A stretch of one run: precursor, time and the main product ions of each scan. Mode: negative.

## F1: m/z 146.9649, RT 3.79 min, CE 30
88.8791 999
102.9782 908

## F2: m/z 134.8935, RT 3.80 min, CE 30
97.9811 8
99.9245 30
131.1001 7
134.8936 999

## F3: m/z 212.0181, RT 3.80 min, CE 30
92.0494 296
134.0270 65
136.0426 204
141.0006 264
146.0965 422
148.1122 999
156.0114 179

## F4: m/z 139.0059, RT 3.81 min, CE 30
92.1814 49
96.9588 999
139.0060 317

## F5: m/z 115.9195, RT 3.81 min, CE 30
89.0133 276
99.9245 214
115.9197 999

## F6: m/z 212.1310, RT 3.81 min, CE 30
92.0493 290
136.0427 194
141.0005 279
146.0966 471
148.1122 999
156.0115 185

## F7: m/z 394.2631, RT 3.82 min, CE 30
86.5733 404
89.7976 383
91.3999 430
91.4067 417
304.2299 999
304.2663 890

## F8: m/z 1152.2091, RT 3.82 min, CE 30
71.0126 60
83.0125 77
87.0075 569
89.0230 33
100.0392 47
101.0233 48
113.0233 77
126.0549 96
138.0551 51
142.0499 68
154.0499 30
168.0658 44
170.0450 43
290.0883 999
291.0919 70

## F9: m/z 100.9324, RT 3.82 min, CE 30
99.9246 617
100.9324 999

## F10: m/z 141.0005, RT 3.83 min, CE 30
111.6880 996
114.0075 999
118.4062 945

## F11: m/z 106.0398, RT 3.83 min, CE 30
81.9007 27
87.8780 27
89.9258 22
89.9885 31
90.0086 28
91.0599 27
100.8834 24
102.8723 25
106.0399 999

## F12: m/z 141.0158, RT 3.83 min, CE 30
141.0195 999
141.0444 462

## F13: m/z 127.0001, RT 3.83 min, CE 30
72.2110 999
124.8366 884

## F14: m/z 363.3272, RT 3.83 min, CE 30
304.2578 7
363.3272 999

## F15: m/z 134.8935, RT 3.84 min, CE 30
80.9257 9
99.9246 10
134.8936 999

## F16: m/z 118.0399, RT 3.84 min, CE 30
91.0292 424
100.9249 187
118.0399 999

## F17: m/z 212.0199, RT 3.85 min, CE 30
92.0493 303
134.0267 54
136.0427 196
141.0005 284
146.0966 443
148.1122 999
156.0116 186

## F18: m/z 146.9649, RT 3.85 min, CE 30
85.8316 999
86.7272 834
94.3680 855
103.4517 930
107.7256 821
113.1663 838
125.0387 972

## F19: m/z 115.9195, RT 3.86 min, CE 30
89.0132 227
89.1035 50
99.9246 248
115.9194 999

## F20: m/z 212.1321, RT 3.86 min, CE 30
92.0493 301
136.0428 212
141.0005 322
146.0966 409
148.1122 999
156.0116 206
212.1361 78

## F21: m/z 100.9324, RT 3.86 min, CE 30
99.9246 721
100.9324 999

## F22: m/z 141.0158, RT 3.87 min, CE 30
103.0135 496
114.0088 679
141.0192 999

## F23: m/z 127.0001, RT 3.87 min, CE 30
71.7900 999
75.0947 857
78.0931 959
121.7831 857

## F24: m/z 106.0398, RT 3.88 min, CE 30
106.0399 999

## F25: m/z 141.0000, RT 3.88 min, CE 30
78.8696 709
114.0088 999
116.0986 727

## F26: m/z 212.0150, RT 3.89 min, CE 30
92.0492 276
136.0427 214
141.0005 316
146.0965 482
148.1121 999
156.0116 215
212.0119 63

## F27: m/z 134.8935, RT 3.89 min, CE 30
83.1196 9
95.1278 9
99.9247 15
134.8936 999

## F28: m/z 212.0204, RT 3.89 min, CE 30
92.0494 295
136.0428 252
141.0005 321
146.0965 439
148.1122 999
156.0115 233

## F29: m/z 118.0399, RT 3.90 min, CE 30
91.0289 399
100.9248 442
118.0403 999

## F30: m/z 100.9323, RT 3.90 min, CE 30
83.9298 6
100.9324 999

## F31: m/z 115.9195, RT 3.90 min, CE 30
89.0132 248
99.9247 196
115.9195 999

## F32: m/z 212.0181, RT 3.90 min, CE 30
92.0494 341
134.0270 65
136.0427 210
141.0005 350
146.0966 426
148.1122 999
156.0115 217

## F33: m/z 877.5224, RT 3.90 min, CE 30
152.9952 50
281.2486 999
281.2841 33
303.2330 674
795.5198 473

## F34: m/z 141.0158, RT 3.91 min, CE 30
89.0537 553
114.0085 759
117.8973 594
141.0195 999

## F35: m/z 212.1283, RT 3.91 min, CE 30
92.0493 302
136.0427 181
141.0005 293
146.0965 497
148.1122 999
156.0114 182

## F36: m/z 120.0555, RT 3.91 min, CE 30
75.8167 54
79.0288 70
97.6086 69
120.0554 999

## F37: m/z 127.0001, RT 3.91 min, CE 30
109.8734 919
121.6948 999
123.6858 834

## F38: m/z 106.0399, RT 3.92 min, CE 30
73.5930 31
74.6224 34
81.6810 32
83.0413 30
86.5316 30
95.6094 36
106.0398 999

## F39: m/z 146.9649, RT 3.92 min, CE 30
71.0431 887
74.1054 834
81.1116 789
81.9047 831
88.9343 856
91.0163 998
99.1199 999
102.8581 742
106.0568 957
108.0714 795
113.0924 885
128.0264 836
128.1254 839
131.0917 823
133.8891 777

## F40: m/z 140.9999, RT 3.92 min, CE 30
110.4499 967
111.7893 940
114.0085 999

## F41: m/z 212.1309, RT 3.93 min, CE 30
92.0494 305
134.0270 51
136.0428 233
141.0005 344
146.0964 431
148.1122 999
156.0118 215

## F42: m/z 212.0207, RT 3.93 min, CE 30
92.0493 283
136.0426 214
141.0004 304
146.0965 457
148.1121 999
156.0116 210

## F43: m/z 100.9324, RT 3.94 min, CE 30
75.0668 5
100.9324 999

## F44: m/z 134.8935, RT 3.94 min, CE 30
79.2725 13
81.7048 11
99.9245 17
134.8936 999

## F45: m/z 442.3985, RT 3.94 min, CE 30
201.1491 564
258.2518 999
442.3982 369

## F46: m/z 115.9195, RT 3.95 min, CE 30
89.0134 205
99.9244 306
115.9194 999

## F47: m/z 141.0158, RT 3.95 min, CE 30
88.5888 837
130.2691 938
141.0193 999

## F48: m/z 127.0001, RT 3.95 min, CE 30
85.0943 870
112.9612 999
118.2654 994

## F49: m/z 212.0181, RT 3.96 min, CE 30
92.0493 292
134.0268 60
136.0429 212
141.0005 262
146.0964 454
148.1122 999
156.0115 223

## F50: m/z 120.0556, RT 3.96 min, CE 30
79.0288 64
97.3466 63
120.0555 999

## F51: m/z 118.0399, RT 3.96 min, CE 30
91.0288 508
100.9249 564
118.0399 999

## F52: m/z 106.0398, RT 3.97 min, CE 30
75.9574 29
90.0086 31
91.6635 29
96.3642 25
106.0399 999

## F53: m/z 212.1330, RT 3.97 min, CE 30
92.0493 301
136.0428 259
141.0004 324
146.0965 455
148.1122 999
156.0115 241

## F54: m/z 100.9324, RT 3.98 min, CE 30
99.9246 589
100.9324 999

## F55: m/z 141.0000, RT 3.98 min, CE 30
72.9582 999
86.1072 922

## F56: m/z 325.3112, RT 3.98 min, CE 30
183.0108 8
220.7119 14
325.3115 999

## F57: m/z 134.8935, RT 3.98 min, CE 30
99.9247 10
134.8936 999

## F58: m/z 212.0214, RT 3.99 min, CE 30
92.0493 303
136.0427 213
141.0006 267
146.0966 444
148.1122 999
156.0115 247

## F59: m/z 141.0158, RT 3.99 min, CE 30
121.0891 448
139.3167 472
141.0189 999

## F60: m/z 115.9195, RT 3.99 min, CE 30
89.0135 290
99.9246 301
115.9195 999

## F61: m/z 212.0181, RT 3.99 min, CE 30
92.0494 287
134.0271 72
136.0426 232
141.0006 285
146.0965 449
148.1121 999
156.0115 211

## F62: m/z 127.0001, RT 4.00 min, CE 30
85.2759 936
93.6090 879
100.8735 999

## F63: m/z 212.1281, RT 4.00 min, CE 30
92.0493 290
134.0269 61
136.0426 227
141.0004 306
146.0965 424
148.1122 999
156.0114 216

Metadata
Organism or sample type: Homo sapiens
MS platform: Thermo Q Exactive HF hybrid Orbitrap
Material: iPSC-derived cardiomyocytes
Mass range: lowmz
Genotype: HADHA mutant
Method: reversed phase C18, negative mode
Treatment: fatty acid supplementation
Time: 12 days
Title: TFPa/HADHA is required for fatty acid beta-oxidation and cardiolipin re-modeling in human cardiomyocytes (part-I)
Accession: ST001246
